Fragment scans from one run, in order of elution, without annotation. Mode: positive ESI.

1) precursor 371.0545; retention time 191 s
BIG PEAKS [30-100%]: [195.036, 371.058]
MID-SIZE PEAKS [5-30%]: [59.062, 116.968, 134.980, 184.853, 232.992, 251.000, 252.958, 268.951, 293.002, 311.002, 329.006, 355.074]
SMALL PEAKS [0-5%]: [129.063, 266.998, 353.049, 354.336]

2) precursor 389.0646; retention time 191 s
BIG PEAKS [30-100%]: [195.036]
MID-SIZE PEAKS [5-30%]: [116.968, 371.056, 389.063]
SMALL PEAKS [0-5%]: [134.978, 152.987, 184.855, 329.016]

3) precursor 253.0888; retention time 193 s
BIG PEAKS [30-100%]: [59.063, 116.968, 195.037]
MID-SIZE PEAKS [5-30%]: [134.978, 253.088]
SMALL PEAKS [0-5%]: [88.937, 114.953, 152.988]

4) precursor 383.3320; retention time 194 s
BIG PEAKS [30-100%]: [323.227, 383.330]
MID-SIZE PEAKS [5-30%]: [309.209, 341.237]
SMALL PEAKS [0-5%]: [81.071, 107.048, 143.085, 149.129, 175.113, 195.030, 197.130, 243.206, 297.252, 323.270, 324.236, 325.275, 327.217]

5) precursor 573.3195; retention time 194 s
BIG PEAKS [30-100%]: [195.035, 217.017, 379.285, 532.230]
MID-SIZE PEAKS [5-30%]: [133.100, 161.132, 556.301]
SMALL PEAKS [0-5%]: [116.964, 116.972, 119.083, 119.092, 175.123, 532.208]

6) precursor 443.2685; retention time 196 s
BIG PEAKS [30-100%]: [309.210, 323.226, 443.267]
MID-SIZE PEAKS [5-30%]: [327.222, 341.235, 383.247]
SMALL PEAKS [0-5%]: [98.975, 324.229, 342.235, 383.286, 401.255]

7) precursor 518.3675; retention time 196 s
BIG PEAKS [30-100%]: [371.242, 399.274, 460.379, 518.364]
MID-SIZE PEAKS [5-30%]: [146.873, 232.982, 323.232, 338.204, 398.220, 459.240, 459.251, 483.370]
SMALL PEAKS [0-5%]: [59.061, 83.051, 100.110, 251.003, 287.187, 324.196, 416.155, 442.376, 458.241, 501.353]

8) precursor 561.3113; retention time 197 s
BIG PEAKS [30-100%]: [217.018]
MID-SIZE PEAKS [5-30%]: [367.286, 561.312]
SMALL PEAKS [0-5%]: [309.218, 443.264, 501.271, 519.279]

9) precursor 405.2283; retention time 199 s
BIG PEAKS [30-100%]: [323.226, 405.229]
MID-SIZE PEAKS [5-30%]: [59.061, 131.069, 195.034]
SMALL PEAKS [0-5%]: [83.089, 121.103, 217.018, 223.163, 314.275, 370.293]

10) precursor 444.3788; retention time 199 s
BIG PEAKS [30-100%]: [59.063, 324.230, 444.379]
MID-SIZE PEAKS [5-30%]: [100.112, 309.207, 310.214, 323.225, 342.236, 384.249]
SMALL PEAKS [0-5%]: [83.086, 250.166, 279.258, 325.227, 325.238, 328.225, 341.230, 381.382, 384.274, 402.256, 402.276, 408.238, 427.284]

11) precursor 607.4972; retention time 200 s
BIG PEAKS [30-100%]: [323.227, 607.496]
MID-SIZE PEAKS [5-30%]: [341.234]
SMALL PEAKS [0-5%]: [59.061, 205.059, 217.015, 262.979, 367.281, 413.285, 527.468, 547.272, 549.350, 549.382]

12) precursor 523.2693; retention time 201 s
BIG PEAKS [30-100%]: [217.017, 239.000, 523.263]
MID-SIZE PEAKS [5-30%]: [195.039, 329.213, 329.243, 405.219, 465.244, 505.397, 505.428]
SMALL PEAKS [0-5%]: [59.063, 427.010, 481.218]

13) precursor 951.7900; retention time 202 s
BIG PEAKS [30-100%]: [667.513]
MID-SIZE PEAKS [5-30%]: [323.227, 607.492, 607.521, 891.772, 951.792]
SMALL PEAKS [0-5%]: [341.234, 383.245, 383.258, 666.326, 667.339, 891.745, 891.798]

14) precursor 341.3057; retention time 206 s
BIG PEAKS [30-100%]: [59.062, 323.223, 341.307]
MID-SIZE PEAKS [5-30%]: [71.088, 152.059, 171.056, 229.035, 324.271]
SMALL PEAKS [0-5%]: [57.074, 81.068, 91.057, 95.101, 98.978, 123.117, 144.046, 146.062, 153.067, 161.132, 162.074, 165.070, 166.075, 167.088, 183.086, 236.936, 265.058, 281.026]

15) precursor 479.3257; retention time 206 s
BIG PEAKS [30-100%]: [461.384]
MID-SIZE PEAKS [5-30%]: [59.063, 140.068, 164.071, 195.038, 314.987, 323.223, 415.377, 425.358, 443.368, 444.334]
SMALL PEAKS [0-5%]: [112.072, 141.076, 165.071, 176.066, 177.076, 196.035, 387.373, 399.306, 443.349]

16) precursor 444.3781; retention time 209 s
BIG PEAKS [30-100%]: [59.062, 444.378]
MID-SIZE PEAKS [5-30%]: [323.229]
SMALL PEAKS [0-5%]: [59.088, 121.065, 151.075, 235.976, 279.953, 309.210, 310.222, 311.287, 324.228, 324.239, 342.251, 381.379, 384.245, 409.301, 409.314, 427.292]

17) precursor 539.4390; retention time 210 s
BIG PEAKS [30-100%]: [539.438]
MID-SIZE PEAKS [5-30%]: [59.064, 504.435]
SMALL PEAKS [0-5%]: [195.042, 223.066, 284.260, 477.309, 479.247, 481.388]

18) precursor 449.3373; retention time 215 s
BIG PEAKS [30-100%]: [59.063, 342.309, 449.337]
MID-SIZE PEAKS [5-30%]: [116.971, 195.034, 197.043, 254.100, 414.326, 432.335]
SMALL PEAKS [0-5%]: [60.065, 69.031, 117.970, 129.058, 196.040, 232.995, 244.827, 253.085, 255.007, 255.095, 255.105, 255.123, 272.980, 367.281, 369.307, 381.296, 396.329, 414.297, 431.001, 431.024]

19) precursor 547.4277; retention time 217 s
BIG PEAKS [30-100%]: [427.012, 547.429]
MID-SIZE PEAKS [5-30%]: [59.063, 195.035, 217.018, 253.094, 353.150, 353.230, 365.328, 487.032, 487.266, 529.485]
SMALL PEAKS [0-5%]: [128.950, 146.868, 177.090, 178.086, 188.987, 189.054, 232.989, 267.190, 295.214, 314.276, 324.908, 428.022, 433.398, 445.033, 470.262, 488.296, 513.347, 530.363]

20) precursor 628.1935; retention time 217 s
BIG PEAKS [30-100%]: [355.069, 371.099, 628.193]
MID-SIZE PEAKS [5-30%]: [207.032, 223.062, 266.997, 281.048, 285.011, 341.018, 415.256, 429.089, 435.382, 445.119, 593.156]
SMALL PEAKS [0-5%]: [73.048, 225.049, 241.077, 265.018, 297.076, 297.090, 299.069, 314.278, 389.099, 389.118, 434.033, 435.427, 439.343, 474.205, 504.239, 522.213, 587.225, 593.132, 593.178, 593.495, 611.470]

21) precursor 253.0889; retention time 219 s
BIG PEAKS [30-100%]: [59.063, 116.968, 195.036]
MID-SIZE PEAKS [5-30%]: [134.979, 253.089]
SMALL PEAKS [0-5%]: [88.937, 114.953, 152.989]

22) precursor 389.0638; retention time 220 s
BIG PEAKS [30-100%]: [116.968, 195.036]
MID-SIZE PEAKS [5-30%]: [371.053, 389.064]
SMALL PEAKS [0-5%]: [134.979, 152.989, 329.007]

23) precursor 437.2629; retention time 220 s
BIG PEAKS [30-100%]: [59.062, 195.037, 256.961, 437.258]
MID-SIZE PEAKS [5-30%]: [149.026, 316.988, 389.236]
SMALL PEAKS [0-5%]: [152.987]

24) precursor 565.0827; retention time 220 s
BIG PEAKS [30-100%]: [371.054]
MID-SIZE PEAKS [5-30%]: [195.035, 329.006, 565.075]
SMALL PEAKS [0-5%]: [116.968, 268.945, 294.996, 310.996, 353.045, 371.092, 529.873]

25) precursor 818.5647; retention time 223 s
BIG PEAKS [30-100%]: [460.257, 818.564]
MID-SIZE PEAKS [5-30%]: [323.224]
SMALL PEAKS [0-5%]: [341.234, 341.305, 359.318, 397.263, 415.269, 458.293, 459.285, 478.267, 577.412, 663.532, 681.535, 755.571, 756.570, 758.589]

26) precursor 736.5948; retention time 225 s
BIG PEAKS [30-100%]: [342.309, 359.315, 360.319, 361.322, 377.345, 378.290, 557.444]
MID-SIZE PEAKS [5-30%]: [267.268, 268.272, 323.226, 341.304, 343.312, 376.342, 378.348, 415.274, 736.598]
SMALL PEAKS [0-5%]: [223.050, 245.159, 269.274, 285.279, 286.286, 341.239, 378.791, 397.263, 555.661, 557.948]

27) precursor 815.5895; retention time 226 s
BIG PEAKS [30-100%]: [457.283, 755.567, 815.591]
MID-SIZE PEAKS [5-30%]: [323.226, 341.236, 397.262, 415.273, 663.522, 681.531]
SMALL PEAKS [0-5%]: [475.292, 489.312]

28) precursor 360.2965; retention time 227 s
BIG PEAKS [30-100%]: [342.309]
MID-SIZE PEAKS [5-30%]: [268.272]
SMALL PEAKS [0-5%]: [57.073, 58.077, 67.056, 71.087, 72.092, 81.072, 82.074, 83.087, 85.102, 86.105, 95.088, 96.091, 97.101, 109.102, 110.106, 123.119, 124.119, 137.132, 163.076, 250.262, 267.269, 286.284]

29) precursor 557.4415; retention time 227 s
BIG PEAKS [30-100%]: [378.290, 557.440]
MID-SIZE PEAKS [5-30%]: [245.159, 323.228, 341.234, 415.272]
SMALL PEAKS [0-5%]: [71.090, 85.106, 95.089, 97.101, 112.028, 131.002, 199.140, 223.047, 341.306, 378.790, 397.262]

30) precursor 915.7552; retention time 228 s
BIG PEAKS [30-100%]: [378.289, 557.441]
MID-SIZE PEAKS [5-30%]: [736.596]
SMALL PEAKS [0-5%]: [245.157, 323.226, 555.667, 557.237, 557.951, 737.110, 855.521]

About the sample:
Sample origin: Homo sapiens
Clinical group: bipolar disorder (type I)
Material: fasted plasma
Method: positive mode QTOF
Study: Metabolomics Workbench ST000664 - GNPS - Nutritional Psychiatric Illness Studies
